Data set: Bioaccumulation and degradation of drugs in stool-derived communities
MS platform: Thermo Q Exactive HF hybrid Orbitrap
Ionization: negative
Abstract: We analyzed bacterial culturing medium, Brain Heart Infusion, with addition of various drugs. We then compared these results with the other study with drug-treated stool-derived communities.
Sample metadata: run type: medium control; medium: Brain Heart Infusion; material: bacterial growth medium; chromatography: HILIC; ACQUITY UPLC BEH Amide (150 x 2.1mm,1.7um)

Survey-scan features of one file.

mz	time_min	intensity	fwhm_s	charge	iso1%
241.976	1.73	1.2e5	4	-	-
362.165	1.73	1.0e5	4	-	-
93.034	1.74	1.3e6	2	-	-
359.071	1.74	1.3e6	3	-	-
284.089	1.74	9.3e5	3	-	-
438.188	1.74	9.3e5	3	1	22
88.039	1.74	7.3e5	3	-	-
328.104	1.74	4.6e5	4	-	-
224.563	1.74	3.6e5	2	-	-
330.095	1.74	2.1e5	2	-	-
330.084	1.74	1.6e5	4	-	-
249.007	1.74	1.4e5	3	-	-
379.136	1.74	1.1e5	2	-	-
121.029	1.75	7.0e5	34	-	-
326.099	1.75	6.9e5	4	-	-
479.142	1.75	6.1e5	3	1	21
336.073	1.75	4.8e5	4	-	-
300.040	1.75	3.0e5	10	-	-
512.269	1.75	2.5e5	3	-	-
292.023	1.75	2.4e5	5	-	-
218.013	1.75	2.1e5	6	-	-
412.084	1.75	1.9e5	7	-	-
158.045	1.75	1.9e5	7	-	-
215.056	1.75	1.5e5	7	-	-
391.266	1.75	1.1e5	4	-	-
206.749	1.75	9.7e4	3	-	-
263.036	1.75	9.3e4	8	-	-
312.095	1.75	5.4e5	3	-	-
461.143	1.75	4.8e5	2	-	-
74.024	1.75	4.3e5	2	-	-
113.048	1.75	3.2e5	3	-	-
321.588	1.75	3.2e5	6	2	51
205.071	1.75	3.2e5	3	-	-
389.959	1.75	1.5e5	4	-	-
151.039	1.75	1.2e5	6	-	-
336.149	1.75	1.2e5	5	-	-
97.527	1.75	1.2e5	5	-	-
90.987	1.75	1.0e5	7	-	-
361.107	1.75	9.5e4	6	-	-
175.061	1.76	7.4e5	3	-	-
